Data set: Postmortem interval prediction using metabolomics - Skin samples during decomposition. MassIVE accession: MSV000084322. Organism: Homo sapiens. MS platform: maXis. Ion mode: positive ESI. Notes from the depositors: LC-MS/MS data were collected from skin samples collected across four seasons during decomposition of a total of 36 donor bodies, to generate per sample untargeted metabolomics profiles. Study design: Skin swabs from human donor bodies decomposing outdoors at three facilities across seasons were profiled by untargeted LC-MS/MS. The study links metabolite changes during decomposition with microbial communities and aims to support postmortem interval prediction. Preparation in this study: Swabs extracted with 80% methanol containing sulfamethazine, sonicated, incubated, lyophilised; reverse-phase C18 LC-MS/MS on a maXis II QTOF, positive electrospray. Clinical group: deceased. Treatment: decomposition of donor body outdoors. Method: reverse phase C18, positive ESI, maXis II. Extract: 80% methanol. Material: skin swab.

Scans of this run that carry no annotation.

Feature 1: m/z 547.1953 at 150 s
87.0411, 372 | 170.0747, 645 |
199.1308, 572 | 205.0895, 408 |
207.0630, 435 | 232.1785, 481 |
233.0789, 1180 | 234.0533, 363 |
234.0773, 454 | 235.0754, 390 |
235.0953, 363 | 265.1432, 526 |
267.1562, 336 | 274.0077, 481 |
314.1812, 399 | 323.1697, 354 |
325.1346, 472 | 336.9610, 318 |
337.1034, 10000 | 338.0969, 2106 |
339.1053, 435 | 353.1889, 327 |
359.1617, 327 | 365.1118, 563 |
397.1755, 417 | 397.2030, 435 |
482.1610, 817 | 511.1340, 309 |
545.1799, 309

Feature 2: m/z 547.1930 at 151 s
141.0609, 1055 | 149.0577, 662 |
191.0427, 520 | 196.1188, 724 |
208.0961, 977 | 214.1490, 662 |
221.0831, 520 | 233.0724, 2000 |
235.0875, 819 | 251.1163, 315 |
258.1339, 977 | 267.0549, 803 |
271.1008, 583 | 283.1201, 614 |
283.1512, 866 | 284.1462, 331 |
285.1417, 834 | 295.1427, 882 |
296.9634, 771 | 297.1208, 819 |
319.1768, 787 | 323.1093, 961 |
334.9789, 315 | 337.0173, 787 |
337.1008, 10000 | 338.0410, 693 |
338.1081, 1685 | 339.1023, 913 |
339.1795, 362 | 347.0887, 567 |
355.0736, 929 | 369.0726, 567 |
528.2233, 362 | 531.1432, 614 |
544.2008, 520 | 545.2284, 410

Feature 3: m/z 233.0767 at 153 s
82.1017, 405 | 159.0988, 1284 |
168.0979, 1735 | 199.0490, 1329 |
217.1488, 1081 | 233.0727, 10000

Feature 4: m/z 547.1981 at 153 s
157.0854, 337 | 167.0785, 771 |
172.0598, 850 | 184.1008, 407 |
185.0409, 452 | 186.1356, 611 |
189.1466, 531 | 203.0517, 390 |
211.0606, 558 | 233.0488, 425 |
233.0792, 1284 | 253.1161, 337 |
289.0973, 682 | 295.0872, 354 |
297.1652, 558 | 298.1855, 594 |
301.0682, 522 | 306.1327, 310 |
309.1296, 381 | 317.0861, 531 |
328.1291, 345 | 337.0410, 646 |
337.1027, 10000 | 338.0508, 452 |
338.0985, 2595 | 339.0516, 452 |
339.1065, 549 | 339.1694, 372 |
341.1174, 407 | 365.1312, 992 |
365.1573, 540 | 371.2752, 328 |
479.2173, 399 | 545.1939, 664

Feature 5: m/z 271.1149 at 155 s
143.0553, 4557 | 154.1220, 5822 |
155.0681, 4810 | 173.0932, 8602 |
173.1316, 5443 | 177.0894, 4557 |
179.1035, 10000 | 212.0990, 4557 |
223.0564, 4301 | 228.1232, 6328 |
236.1623, 6075 | 237.1011, 4427 |
247.0107, 4427 | 251.1057, 4301 |
251.1866, 2150 | 253.1384, 7084 |
255.0898, 5063 | 255.1536, 3668 |
269.1626, 8475

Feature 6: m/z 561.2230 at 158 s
187.0619, 815 | 193.0308, 1241 |
195.0204, 1152 | 197.0841, 709 |
213.0392, 851 | 217.1508, 1117 |
218.0036, 798 | 229.1073, 1188 |
231.0558, 4822 | 232.0442, 1028 |
241.0300, 886 | 249.0133, 815 |
249.0554, 2908 | 251.0598, 762 |
254.0566, 975 | 279.1018, 798 |
295.1670, 1028 | 301.1039, 1241 |
309.1194, 1649 | 323.1531, 1188 |
337.1053, 3865 | 360.1754, 815 |
385.1760, 993 | 387.1296, 10000 |
388.0720, 958 | 388.1446, 2021 |
391.2010, 798 | 395.0743, 851 |
401.1652, 815 | 403.1417, 993 |
403.1611, 851 | 404.1678, 2109 |
459.0941, 1082 | 524.1460, 886 |
557.2821, 815 | 561.2260, 780

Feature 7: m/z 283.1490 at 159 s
83.0796, 2629 | 95.0543, 2231 |
112.0854, 3945 | 125.0981, 2988 |
127.1272, 2430 | 139.1067, 2629 |
153.0915, 1674 | 169.0952, 2390 |
213.0770, 1952 | 216.2005, 717 |
220.9881, 1593 | 221.1138, 1913 |
231.0495, 1753 | 240.1401, 2311 |
254.0439, 2271 | 265.1362, 5537 |
265.2395, 4343 | 267.1098, 2072 |
277.1575, 3069 | 281.1204, 1913 |
283.1494, 10000

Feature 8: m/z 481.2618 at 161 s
87.0428, 6042 | 105.0749, 7235 |
136.0805, 3132 | 156.1314, 4177 |
179.0623, 3132 | 182.0849, 3581 |
197.0700, 3282 | 201.1509, 2686 |
204.0821, 3878 | 207.1077, 8504 |
208.0600, 3731 | 247.0808, 3581 |
249.1011, 2985 | 253.1091, 3581 |
253.1322, 2686 | 255.1191, 3282 |
267.1031, 10000 | 267.1484, 2611 |
268.1544, 3357 | 271.1138, 3357 |
275.1155, 5000 | 279.1113, 3581 |
320.0907, 3431 | 325.0908, 3656 |
334.1633, 4102 | 337.0952, 3731 |
368.9839, 3132 | 412.1185, 4402 |
419.4592, 2910 | 441.3021, 2910 |
445.1338, 2761 | 446.2221, 2985 |
448.0904, 4626 | 465.1955, 3357 |
478.2528, 3057 | 479.2074, 2761

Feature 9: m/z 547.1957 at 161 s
149.0974, 504 | 181.0450, 540 |
182.0610, 540 | 186.0641, 491 |
203.0263, 1007 | 204.0690, 454 |
205.0658, 479 | 233.0530, 639 |
233.0779, 2764 | 234.0429, 712 |
236.0529, 528 | 265.1407, 1020 |
267.1464, 491 | 268.1376, 454 |
272.1497, 725 | 277.1012, 663 |
283.0895, 750 | 299.0640, 836 |
305.1021, 553 | 309.1374, 418 |
337.1007, 10000 | 338.0309, 491 |
338.1100, 1683 | 344.1627, 811 |
365.1482, 1081 | 368.1941, 528 |
372.1675, 540 | 373.0739, 614 |
377.1551, 540 | 385.1200, 454 |
385.1736, 528 | 412.2607, 737 |
417.1189, 454 | 442.2680, 590 |
488.1828, 540 | 512.2384, 528

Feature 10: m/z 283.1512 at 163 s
87.0835, 3857 | 97.0467, 4576 |
98.8638, 4182 | 105.0422, 2615 |
107.0901, 3007 | 123.1193, 2875 |
139.0721, 4511 | 141.0733, 3072 |
155.9966, 2941 | 171.1305, 2418 |
181.0866, 2941 | 184.0897, 2941 |
193.1480, 4641 | 205.1192, 4377 |
205.1883, 3333 | 207.1044, 4901 |
207.8074, 1634 | 223.0571, 4576 |
225.1075, 2810 | 225.1231, 2548 |
226.0982, 3333 | 230.0958, 2026 |
233.1070, 2745 | 237.1969, 2156 |
239.1273, 2221 | 255.0893, 2745 |
259.0266, 1961 | 263.1483, 4247 |
264.1207, 1829 | 264.1764, 4052 |
265.1451, 4182 | 265.1873, 3593 |
266.1149, 2418 | 266.1330, 1829 |
280.9977, 2418 | 281.1302, 10000

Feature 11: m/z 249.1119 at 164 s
107.0908, 737 | 213.1186, 1267 |
215.0251, 1248 | 231.0882, 586 |
232.1311, 1039 | 233.0611, 1437 |
249.1082, 10000

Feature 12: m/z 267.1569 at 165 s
163.0712, 779 | 181.1113, 516 |
186.9998, 682 | 189.1309, 360 |
190.1923, 204 | 191.0538, 399 |
246.8818, 175 | 249.1046, 1442 |
249.1511, 740 | 251.1638, 389 |
264.7924, 204 | 265.1469, 721 |
267.1557, 10000

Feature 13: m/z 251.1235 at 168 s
119.0378, 7740 | 131.0646, 2365 |
133.0551, 4729 | 133.0994, 2043 |
161.1182, 1935 | 187.1003, 2150 |
190.0835, 3333 | 191.1233, 4087 |
206.1882, 3118 | 215.1316, 9143 |
216.1203, 3549 | 220.0936, 5590 |
234.1072, 10000 | 234.1437, 4948 |
235.1104, 6560

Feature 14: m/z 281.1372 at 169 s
93.0724, 3572 | 95.0631, 5078 |
95.0876, 3809 | 107.0629, 4761 |
112.0900, 4048 | 121.0318, 1270 |
121.1009, 3572 | 125.0954, 5479 |
136.9012, 2937 | 153.1592, 4602 |
159.0670, 4285 | 181.0796, 2063 |
219.1017, 4126 | 227.0323, 3650 |
227.1120, 10000 | 236.1875, 5713 |
237.1129, 3015 | 246.1146, 3015 |
246.1966, 3096 | 246.3126, 1825 |
257.0871, 3096 | 261.8290, 2222 |
263.1212, 2937 | 265.1452, 7778 |
279.0977, 4207

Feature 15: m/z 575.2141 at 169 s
109.0178, 828 | 151.0294, 685 |
163.0344, 627 | 179.0512, 685 |
191.1084, 1099 | 215.1263, 742 |
233.0756, 714 | 234.0865, 613 |
261.0944, 2140 | 262.1080, 1512 |
263.0915, 913 | 275.0851, 927 |
277.0825, 1312 | 277.1104, 685 |
283.1588, 714 | 295.1382, 956 |
305.0976, 1312 | 307.1025, 984 |
307.1764, 642 | 309.1225, 842 |
309.1766, 585 | 318.1190, 627 |
337.0708, 3181 | 337.1048, 7075 |
338.1059, 1255 | 347.1438, 828 |
360.1726, 784 | 365.0158, 784 |
365.0526, 670 | 365.1341, 10000 |
366.1361, 1312 | 449.1176, 670 |
487.1996, 842 | 560.1611, 1041 |
573.3047, 642 | 575.2078, 7632

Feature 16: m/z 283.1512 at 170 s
101.0342, 1132 | 101.0590, 1085 |
123.0039, 1571 | 123.0388, 2979 |
143.1119, 1224 | 157.0918, 1155 |
167.0669, 2356 | 171.1385, 1455 |
180.0630, 739 | 180.1752, 1224 |
182.1499, 1247 | 194.1439, 1108 |
199.2086, 1108 | 204.1026, 970 |
225.1073, 1316 | 239.0374, 1108 |
241.1099, 993 | 243.2168, 1339 |
246.0799, 808 | 247.0845, 1132 |
247.1372, 878 | 247.2209, 1293 |
247.2378, 1247 | 259.0851, 670 |
261.0682, 1455 | 265.0269, 1247 |
265.1063, 2494 | 265.1383, 2426 |
265.2594, 2517 | 266.1380, 1870 |
267.1401, 947 | 267.1689, 1108 |
271.2392, 1063 | 281.1364, 1940 |
281.1859, 1155 | 283.1505, 10000

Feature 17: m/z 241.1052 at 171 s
97.0637, 2010 | 99.0489, 1315 |
125.0578, 1907 | 164.0743, 1675 |
180.0912, 1263 | 181.0320, 1366 |
207.1370, 1934 | 225.1099, 1108 |
241.1050, 10000

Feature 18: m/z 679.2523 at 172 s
239.0965, 322 | 293.1076, 303 |
337.0057, 317 | 337.0598, 1004 |
337.1008, 6050 | 338.0997, 1302 |
339.1274, 341 | 365.0215, 402 |
365.1376, 10000 | 366.0564, 411 |
366.1444, 2610 | 366.2183, 317 |
367.1453, 514 | 367.1737, 514 |
369.1620, 331 | 373.0506, 359 |
381.1112, 308 | 399.1737, 350 |
515.1872, 317 | 543.3436, 331

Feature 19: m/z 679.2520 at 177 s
167.0695, 882 | 182.0429, 432 |
221.1132, 629 | 228.0147, 544 |
243.0761, 479 | 337.0354, 732 |
337.0995, 4146 | 338.1107, 610 |
339.1844, 648 | 351.1587, 469 |
351.2378, 422 | 362.3873, 469 |
365.0842, 1135 | 365.1367, 10000 |
365.1981, 1013 | 366.1178, 919 |
366.1414, 891 | 367.1510, 919 |
367.1863, 591 | 374.2535, 460 |
377.1650, 488 | 389.1806, 610 |
393.2019, 469 | 395.2345, 413 |
406.1815, 666 | 415.1647, 469 |
435.2260, 966 | 442.2232, 432 |
445.0544, 450 | 447.1225, 741 |
453.3166, 422 | 456.2463, 516 |
467.0496, 460 | 560.2583, 488 |
617.3426, 422 | 659.1756, 441

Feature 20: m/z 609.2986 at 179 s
173.1266, 333 | 221.1061, 356 |
267.0969, 589 | 267.1530, 10000 |
268.1175, 328 | 268.1515, 1211 |
279.1385, 333 | 285.1186, 367 |
287.1030, 322 | 297.1342, 311 |
297.1733, 311 | 307.1458, 506 |
311.1475, 311 | 313.1910, 305 |
325.1419, 333 | 337.1208, 778 |
338.0638, 328 | 351.1800, 422 |
365.1420, 1589 | 366.1458, 617 |
367.1512, 350 | 369.1978, 417 |
607.2913, 450

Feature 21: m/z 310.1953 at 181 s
121.0645, 8338 | 131.1263, 6779 |
133.0942, 8113 | 135.0510, 4892 |
141.0887, 4446 | 147.0656, 7559 |
155.0698, 6113 | 160.1068, 7005 |
163.0633, 5667 | 165.0693, 7446 |
169.0885, 5667 | 176.0536, 5559 |
181.1185, 6005 | 183.1007, 10000 |
185.0511, 4669 | 197.0742, 6446 |
201.1303, 5667 | 215.1417, 8113 |
219.0761, 4556 | 237.0849, 5113 |
247.1565, 3890 | 249.0392, 4556 |
249.2334, 5225 | 250.0716, 5667 |
252.1749, 3779 | 263.0497, 7225 |
265.1302, 7005 | 273.1829, 4446 |
275.0963, 4669 | 275.2028, 4336 |
280.1226, 3779 | 291.1154, 5000 |
293.1808, 8005 | 299.0763, 7225 |
308.1086, 5333 | 308.1535, 4892

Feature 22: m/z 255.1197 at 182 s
97.0637, 677 | 105.0315, 535 |
125.0965, 725 | 126.0053, 666 |
137.0632, 202 | 137.0830, 202 |
137.1483, 250 | 160.9950, 464 |
163.0559, 487 | 163.0770, 714 |
167.1419, 499 | 177.0816, 606 |
181.0942, 630 | 193.1275, 392 |
195.1044, 725 | 201.0961, 761 |
210.1227, 381 | 213.1197, 690 |
219.1899, 464 | 227.1170, 381 |
237.1222, 535 | 237.1451, 357 |
238.1436, 606 | 238.2009, 773 |
239.0586, 523 | 239.1388, 476 |
239.1723, 654 | 241.1132, 642 |
245.0779, 559 | 255.1170, 10000

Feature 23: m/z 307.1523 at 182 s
103.0409, 495 | 108.9791, 272 |
121.0810, 104 | 127.0459, 327 |
162.0172, 287 | 191.0706, 272 |
197.0075, 303 | 197.0963, 343 |
220.9513, 383 | 232.0999, 352 |
237.1098, 511 | 247.1740, 407 |
248.0830, 320 | 249.1065, 383 |
261.1281, 423 | 269.1103, 503 |
287.0275, 287 | 289.1143, 543 |
292.1546, 383 | 305.1193, 503 |
307.1565, 10000

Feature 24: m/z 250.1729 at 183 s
93.0720, 4934 | 99.0341, 2973 |
114.0534, 2366 | 117.0822, 5405 |
121.0459, 4595 | 121.0671, 10000 |
130.1205, 4257 | 166.0893, 2568 |
169.0887, 3243 | 169.1068, 5607 |
177.1267, 4662 | 187.0843, 3175 |
191.0672, 4393 | 192.1197, 3446 |
197.1143, 2838 | 205.1574, 3175 |
215.1089, 7299 | 215.1314, 4191 |
231.0800, 4393 | 231.1630, 2027 |
233.1184, 2366 | 235.0932, 4529 |
239.0960, 2906 | 243.0057, 1893

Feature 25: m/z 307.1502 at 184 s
93.0738, 494 | 95.0727, 638 |
113.9297, 663 | 119.0816, 699 |
128.0494, 422 | 137.0451, 856 |
137.0749, 482 | 167.0368, 446 |
171.0398, 422 | 194.0850, 711 |
211.0939, 361 | 213.1243, 602 |
215.0631, 663 | 227.0665, 410 |
248.0832, 349 | 250.2527, 181 |
259.1740, 506 | 263.0166, 422 |
263.1823, 687 | 279.0950, 771 |
289.1567, 638 | 291.0528, 482 |
291.1077, 674 | 291.1563, 265 |
292.0584, 289 | 305.1354, 856 |
305.1718, 807 | 307.1467, 10000

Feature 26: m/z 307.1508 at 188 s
83.0519, 421 | 103.0400, 555 |
111.0818, 281 | 137.0604, 220 |
140.1203, 305 | 158.0807, 220 |
167.0644, 348 | 172.0146, 98 |
189.7758, 110 | 193.1245, 311 |
193.1595, 238 | 197.0599, 397 |
205.0832, 348 | 207.0579, 287 |
209.1169, 153 | 213.1129, 457 |
217.0615, 244 | 242.1819, 268 |
246.1522, 208 | 249.0745, 213 |
265.1389, 336 | 288.1293, 317 |
288.1878, 372 | 289.1384, 250 |
289.1978, 360 | 290.1428, 518 |
291.1525, 366 | 292.1775, 250 |
293.3492, 134 | 305.1125, 238 |
305.1534, 226 | 305.2334, 330 |
307.1509, 10000

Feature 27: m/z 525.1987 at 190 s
181.0496, 10000 | 182.0570, 1484 |
199.0488, 2358 | 199.1154, 1462 |
207.0962, 1442 | 213.0728, 1179 |
228.0759, 1354 | 233.0757, 1223 |
249.0847, 1987 | 252.1310, 1506 |
256.1024, 1157 | 268.0942, 1572 |
272.1609, 1462 | 277.0657, 1113 |
281.1164, 1420 | 281.1415, 1833 |
283.1137, 1420 | 283.1571, 2489 |
284.0708, 1223 | 289.0894, 1398 |
298.1421, 1113 | 301.0953, 2554 |
316.0974, 1310 | 319.1019, 2664 |
323.1469, 1747 | 325.1082, 1813 |
327.1066, 1245 | 331.2225, 1354 |
337.0983, 2969 | 343.1042, 1310 |
391.1979, 1332 | 488.2445, 1288 |
491.2264, 1462 | 507.3071, 1157 |
522.2924, 1266 | 525.2023, 1572

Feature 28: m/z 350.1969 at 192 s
85.0636, 7837 | 123.0489, 8105 |
139.0667, 7698 | 161.1339, 7163 |
163.1133, 6756 | 181.0782, 8919 |
188.1201, 5942 | 191.1077, 8105 |
203.0943, 6483 | 209.1231, 7023 |
215.1154, 6081 | 236.0870, 5404 |
262.1284, 8919 | 269.1377, 3648 |
270.1859, 5404 | 274.1482, 6081 |
286.2159, 1756 | 287.1461, 4189 |
314.2240, 7564 | 317.1416, 4863 |
317.2002, 9459 | 318.0621, 3378 |
325.1015, 9861 | 330.2245, 4459 |
332.1667, 3512 | 333.1248, 9459 |
333.1637, 4459 | 333.2077, 4052 |
348.2173, 7564 | 348.2452, 10000

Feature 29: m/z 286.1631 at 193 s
101.0634, 1417 | 110.1076, 1837 |
127.1133, 1917 | 132.0939, 1181 |
137.0900, 866 | 139.0894, 1707 |
154.1262, 1444 | 172.1256, 1917 |
184.1531, 1287 | 185.1153, 1497 |
185.1326, 1497 | 193.0794, 682 |
198.1438, 1024 | 208.1369, 3623 |
221.1147, 1287 | 224.1638, 1732 |
227.0763, 1365 | 232.1382, 1234 |
240.1357, 814 | 240.1630, 1575 |
241.0901, 1417 | 242.1621, 1102 |
249.1706, 1339 | 251.1649, 1470 |
251.2743, 761 | 255.1266, 1890 |
259.0404, 577 | 268.0302, 1102 |
268.0539, 1759 | 268.0954, 735 |
268.1572, 4829 | 269.1748, 814 |
270.1640, 2021 | 284.1421, 1312 |
284.2273, 971 | 286.1595, 10000

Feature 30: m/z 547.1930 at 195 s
181.0491, 1588 | 182.0529, 414 |
185.0793, 720 | 233.0785, 1444 |
337.1045, 10000 | 338.1052, 1864 |
339.1111, 473

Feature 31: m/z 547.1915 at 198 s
233.0760, 1724 | 337.0235, 355 |
337.1039, 10000 | 338.1068, 2153

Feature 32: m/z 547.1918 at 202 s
233.0808, 1888 | 234.0781, 382 |
335.1839, 472 | 336.9957, 427 |
337.1016, 10000 | 338.1007, 2837 |
339.0988, 408

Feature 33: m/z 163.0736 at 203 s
105.0330, 8667 | 163.0738, 10000

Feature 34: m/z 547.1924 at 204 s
233.0783, 1952 | 234.0715, 305 |
333.1487, 316 | 337.1010, 10000 |
338.1034, 1886 | 339.1104, 1124

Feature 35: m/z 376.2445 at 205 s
121.0576, 619 | 149.0603, 1434 |
155.0646, 506 | 165.1307, 506 |
172.1273, 1414 | 177.0748, 526 |
180.0101, 423 | 189.0906, 423 |
195.0874, 1351 | 196.0614, 723 |
201.1323, 475 | 202.1226, 516 |
211.0744, 805 | 212.1238, 413 |
217.0418, 464 | 221.1548, 444 |
223.1349, 598 | 227.1575, 795 |
248.1563, 660 | 255.1588, 433 |
260.1483, 485 | 265.1812, 475 |
271.0743, 619 | 280.9826, 650 |
315.1584, 433 | 316.1773, 485 |
322.1907, 433 | 323.1010, 413 |
331.1451, 671 | 353.1236, 660 |
357.0692, 413 | 359.2009, 526 |
363.1773, 526 | 373.9969, 629 |
374.2724, 413 | 376.2450, 10000

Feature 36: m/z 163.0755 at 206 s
105.0302, 10000

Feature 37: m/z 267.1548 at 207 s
103.0119, 1349 | 105.0664, 1566 |
107.0901, 1663 | 125.0838, 1566 |
161.0922, 1855 | 165.0810, 3662 |
167.1093, 1831 | 167.1548, 1542 |
171.0212, 1301 | 180.0468, 1470 |
190.1034, 1663 | 190.1698, 892 |
196.9827, 1133 | 203.1330, 844 |
225.1459, 964 | 230.1124, 916 |
231.0642, 1976 | 231.1296, 1012 |
244.1063, 795 | 249.1522, 2939 |
263.0737, 289 | 265.1465, 1855 |
265.1708, 892 | 267.1529, 10000

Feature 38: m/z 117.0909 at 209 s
117.0897, 10000

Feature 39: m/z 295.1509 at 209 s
95.0799, 637 | 97.0660, 637 |
99.0807, 724 | 111.0828, 475 |
117.0747, 724 | 125.0957, 1136 |
167.0387, 574 | 171.0947, 574 |
181.0413, 487 | 183.1410, 437 |
189.0922, 537 | 189.1317, 749 |
193.1192, 275 | 198.9938, 587 |
201.0764, 562 | 223.1427, 549 |
233.1158, 487 | 233.1526, 412 |
234.1526, 300 | 235.1269, 524 |
237.1026, 562 | 237.2197, 524 |
257.1043, 624 | 265.0560, 499 |
269.0649, 599 | 277.1735, 874 |
277.2283, 549 | 278.1251, 450 |
278.1489, 399 | 278.1933, 637 |
279.1600, 712 | 285.1502, 624 |
289.0365, 587 | 293.1891, 1236 |
293.2191, 574 | 295.1485, 10000

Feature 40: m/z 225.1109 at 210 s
91.0491, 373 | 93.0670, 579 |
98.9832, 266 | 99.0050, 369 |
107.0844, 484 | 109.0292, 543 |
109.0957, 262 | 111.0793, 456 |
119.0338, 274 | 121.0331, 392 |
121.0648, 436 | 127.0363, 381 |
133.1013, 1027 | 145.0565, 325 |
145.0826, 313 | 147.0432, 400 |
151.1185, 872 | 161.0288, 301 |
161.0883, 1142 | 163.0178, 254 |
173.0720, 282 | 179.0462, 270 |
179.1049, 1158 | 180.1074, 254 |
189.0891, 2244 | 197.0833, 508 |
197.1160, 1420 | 207.0546, 262 |
207.1002, 1130 | 207.1467, 297 |
208.1072, 575 | 208.1520, 325 |
209.0757, 289 | 209.1511, 476 |
223.0758, 250 | 225.1088, 10000
